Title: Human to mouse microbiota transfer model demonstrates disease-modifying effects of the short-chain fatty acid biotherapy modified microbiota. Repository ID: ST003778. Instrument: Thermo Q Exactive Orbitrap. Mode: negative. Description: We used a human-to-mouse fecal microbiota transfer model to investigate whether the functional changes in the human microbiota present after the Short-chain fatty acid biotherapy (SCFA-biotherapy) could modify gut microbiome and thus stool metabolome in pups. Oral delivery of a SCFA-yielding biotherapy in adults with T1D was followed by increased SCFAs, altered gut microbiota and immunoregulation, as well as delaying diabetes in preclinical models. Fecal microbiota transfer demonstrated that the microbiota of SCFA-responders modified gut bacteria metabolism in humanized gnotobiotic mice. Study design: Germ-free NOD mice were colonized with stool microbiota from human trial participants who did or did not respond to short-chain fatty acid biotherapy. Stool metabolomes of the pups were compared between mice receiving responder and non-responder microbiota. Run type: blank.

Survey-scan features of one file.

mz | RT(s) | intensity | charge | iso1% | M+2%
269.927 | 756 | 1.2e5 | - | - | -
524.867 | 756 | 1.1e5 | - | - | -
473.310 | 756 | 9.5e4 | - | - | -
614.799 | 756 | 9.4e4 | - | - | -
146.986 | 756 | 8.0e4 | - | - | -
247.931 | 756 | 7.2e4 | - | - | -
141.981 | 757 | 1.4e5 | - | - | -
294.869 | 757 | 1.2e5 | - | - | -
206.930 | 757 | 1.1e5 | - | - | -
613.297 | 758 | 1.5e5 | - | - | -
886.718 | 758 | 1.1e5 | - | - | -
362.891 | 758 | 8.3e4 | - | - | -
385.234 | 758 | 7.8e4 | - | - | -
767.742 | 758 | 6.9e4 | - | - | -
537.831 | 759 | 1.7e5 | - | - | -
185.106 | 759 | 1.5e5 | - | - | -
420.876 | 759 | 1.2e5 | - | - | -
663.805 | 759 | 1.0e5 | - | - | -
102.056 | 759 | 1.0e5 | - | - | -
168.050 | 759 | 7.9e4 | - | - | -
417.975 | 759 | 7.1e4 | - | - | -
159.066 | 759 | 5.7e4 | - | - | -
769.768 | 760 | 9.8e4 | - | - | -
408.854 | 760 | 7.3e4 | - | - | -
88.040 | 760 | 7.1e4 | - | - | -
866.711 | 761 | 1.3e5 | - | - | -
144.987 | 761 | 1.2e5 | - | - | -
966.007 | 761 | 1.2e5 | - | - | -
166.972 | 761 | 1.2e5 | - | - | -
523.820 | 761 | 9.6e4 | - | - | -
242.220 | 761 | 9.6e4 | - | - | -
160.062 | 761 | 8.2e4 | - | - | -
458.826 | 761 | 8.0e4 | - | - | -
182.956 | 761 | 7.1e4 | - | - | -
495.838 | 762 | 1.8e5 | - | - | -
557.840 | 762 | 1.1e5 | - | - | -
347.907 | 762 | 9.0e4 | - | - | -
137.104 | 762 | 6.8e4 | - | - | -
188.907 | 763 | 1.8e5 | - | - | -
228.969 | 763 | 1.8e5 | - | - | -
184.995 | 763 | 1.7e5 | - | - | -
144.994 | 763 | 1.7e5 | - | - | -
184.985 | 763 | 1.5e5 | - | - | -
162.974 | 763 | 1.3e5 | - | - | -
228.888 | 763 | 1.2e5 | - | - | -
630.832 | 763 | 1.2e5 | - | - | -
560.315 | 763 | 9.7e4 | - | - | -
162.935 | 763 | 8.5e4 | - | - | -
165.019 | 763 | 7.3e4 | - | - | -
92.065 | 763 | 7.2e4 | - | - | -
727.771 | 763 | 5.6e4 | - | - | -
821.715 | 764 | 8.5e4 | - | - | -
142.917 | 764 | 5.3e4 | - | - | -
515.849 | 765 | 1.7e5 | - | - | -
163.994 | 765 | 1.3e5 | - | - | -
768.733 | 765 | 1.2e5 | - | - | -
357.907 | 765 | 1.0e5 | - | - | -
167.057 | 765 | 9.0e4 | - | - | -
719.761 | 765 | 8.4e4 | - | - | -
683.768 | 765 | 8.0e4 | - | - | -
633.295 | 765 | 7.3e4 | - | - | -
162.983 | 766 | 1.6e5 | - | - | -
113.024 | 766 | 8.7e4 | - | - | -
91.638 | 766 | 7.7e4 | - | - | -
125.024 | 766 | 7.6e4 | - | - | -
144.954 | 766 | 1.1e5 | - | - | -
166.931 | 766 | 9.5e4 | - | - | -
714.812 | 766 | 7.9e4 | - | - | -
181.959 | 766 | 6.8e4 | - | - | -
182.923 | 767 | 1.8e5 | - | - | -
418.864 | 767 | 1.2e5 | - | - | -
206.930 | 767 | 8.9e4 | - | - | -
170.997 | 767 | 8.5e4 | - | - | -
143.035 | 767 | 7.9e4 | - | - | -
120.949 | 767 | 4.9e4 | - | - | -
140.934 | 768 | 1.5e5 | - | - | -
118.952 | 768 | 1.5e5 | - | - | -
248.895 | 768 | 1.1e5 | - | - | -
873.375 | 768 | 1.1e5 | - | - | -
122.025 | 768 | 9.7e4 | - | - | -
126.905 | 768 | 8.7e4 | - | - | -
702.791 | 768 | 8.7e4 | - | - | -
228.205 | 768 | 6.5e4 | - | - | -
134.973 | 769 | 1.4e5 | - | - | -
129.019 | 769 | 1.2e5 | - | - | -
325.904 | 769 | 9.6e4 | - | - | -
792.239 | 769 | 8.1e4 | - | - | -
864.731 | 770 | 1.0e5 | - | - | -
91.040 | 770 | 7.8e4 | - | - | -
473.310 | 770 | 7.7e4 | - | - | -
719.260 | 771 | 1.2e5 | - | - | -
188.911 | 771 | 1.2e5 | - | - | -
375.869 | 771 | 1.2e5 | - | - | -
822.746 | 771 | 1.0e5 | - | - | -
723.458 | 771 | 8.8e4 | - | - | -
142.051 | 771 | 8.2e4 | - | - | -
788.736 | 771 | 7.5e4 | - | - | -
166.934 | 771 | 6.2e4 | - | - | -
939.696 | 771 | 5.0e4 | - | - | -
420.877 | 772 | 1.3e5 | - | - | -
188.954 | 772 | 1.3e5 | - | - | -
377.982 | 773 | 8.7e4 | - | - | -
158.976 | 773 | 8.6e4 | - | - | -
105.936 | 773 | 7.4e4 | - | - | -
1098.645 | 774 | 1.3e5 | - | - | -
162.946 | 774 | 1.3e5 | - | - | -
122.956 | 774 | 1.3e5 | - | - | -
599.832 | 774 | 1.1e5 | - | - | -
1003.665 | 774 | 1.0e5 | - | - | -
738.108 | 774 | 8.8e4 | - | - | -
116.934 | 774 | 6.7e4 | - | - | -
156.936 | 774 | 6.5e4 | - | - | -
154.087 | 774 | 5.4e4 | - | - | -
242.220 | 775 | 9.9e4 | - | - | -
206.912 | 775 | 7.3e4 | - | - | -
716.792 | 775 | 6.4e4 | - | - | -
648.115 | 776 | 8.3e4 | - | - | -
522.804 | 776 | 5.2e4 | - | - | -
171.139 | 776 | 5.0e4 | - | - | -
101.012 | 776 | 4.7e4 | - | - | -
379.888 | 776 | 4.2e4 | - | - | -
122.977 | 777 | 1.4e5 | - | - | -
184.985 | 777 | 1.2e5 | - | - | -
855.721 | 777 | 1.1e5 | - | - | -
129.056 | 777 | 7.5e4 | - | - | -
666.779 | 777 | 7.1e4 | - | - | -
1089.626 | 777 | 6.9e4 | - | - | -
506.793 | 777 | 5.3e4 | - | - | -
813.730 | 778 | 1.2e5 | - | - | -
101.061 | 778 | 9.5e4 | - | - | -
143.035 | 778 | 6.8e4 | - | - | -
811.756 | 778 | 6.3e4 | - | - | -
135.045 | 778 | 6.1e4 | - | - | -
290.932 | 778 | 4.5e4 | - | - | -
154.947 | 778 | 3.8e4 | - | - | -
838.054 | 779 | 1.3e5 | - | - | -
144.963 | 779 | 1.3e5 | - | - | -
1098.646 | 779 | 1.1e5 | - | - | -
196.935 | 779 | 1.1e5 | - | - | -
368.884 | 779 | 9.9e4 | - | - | -
613.297 | 779 | 8.9e4 | - | - | -
181.959 | 779 | 6.1e4 | - | - | -
238.913 | 779 | 1.7e5 | - | - | -
166.982 | 779 | 1.6e5 | - | - | -
318.040 | 779 | 1.6e5 | - | - | -
144.995 | 779 | 1.6e5 | - | - | -
228.971 | 779 | 1.5e5 | - | - | -
162.984 | 779 | 1.4e5 | - | - | -
184.996 | 779 | 1.4e5 | - | - | -
666.279 | 779 | 1.1e5 | - | - | -
852.713 | 779 | 9.5e4 | - | - | -
730.781 | 779 | 9.1e4 | - | - | -
162.941 | 779 | 9.0e4 | - | - | -
641.823 | 779 | 8.3e4 | - | - | -
630.832 | 779 | 8.3e4 | - | - | -
283.906 | 779 | 7.2e4 | - | - | -
137.104 | 779 | 5.8e4 | - | - | -
252.068 | 780 | 1.7e5 | - | - | -
560.316 | 780 | 1.0e5 | - | - | -
1142.614 | 780 | 9.2e4 | - | - | -
919.689 | 780 | 8.4e4 | - | - | -
826.726 | 780 | 6.9e4 | - | - | -
142.931 | 780 | 5.8e4 | - | - | -
121.041 | 780 | 4.4e4 | - | - | -
144.987 | 781 | 1.0e5 | - | - | -
162.933 | 781 | 8.8e4 | - | - | -
290.029 | 781 | 6.5e4 | - | - | -
221.082 | 781 | 5.1e4 | - | - | -
98.024 | 781 | 4.7e4 | - | - | -
188.911 | 782 | 1.3e5 | - | - | -
966.006 | 782 | 1.0e5 | - | - | -
115.003 | 782 | 8.6e4 | - | - | -
91.638 | 782 | 7.0e4 | - | - | -
651.779 | 782 | 5.9e4 | - | - | -
274.926 | 782 | 5.6e4 | - | - | -
898.206 | 783 | 7.8e4 | - | - | -
182.956 | 783 | 7.5e4 | - | - | -
220.179 | 783 | 5.5e4 | - | - | -
886.717 | 784 | 1.1e5 | - | - | -
185.106 | 784 | 9.8e4 | - | - | -
719.261 | 784 | 7.4e4 | - | - | -
269.045 | 784 | 6.7e4 | - | - | -
752.074 | 784 | 6.4e4 | - | - | -
702.789 | 785 | 8.9e4 | - | - | -
895.361 | 785 | 8.9e4 | - | - | -
358.032 | 785 | 7.4e4 | - | - | -
166.972 | 785 | 6.8e4 | - | - | -
157.051 | 785 | 6.4e4 | - | - | -
787.395 | 785 | 6.1e4 | - | - | -
375.870 | 785 | 6.0e4 | - | - | -
424.003 | 785 | 5.5e4 | - | - | -
250.145 | 785 | 5.2e4 | - | - | -
171.139 | 786 | 6.2e4 | - | - | -
121.040 | 786 | 4.6e4 | - | - | -
860.043 | 787 | 1.5e5 | - | - | -
927.684 | 787 | 1.3e5 | - | - | -
864.725 | 787 | 7.4e4 | - | - | -
128.072 | 787 | 3.6e4 | - | - | -
100.980 | 788 | 1.5e5 | - | - | -
746.750 | 788 | 1.4e5 | - | - | -
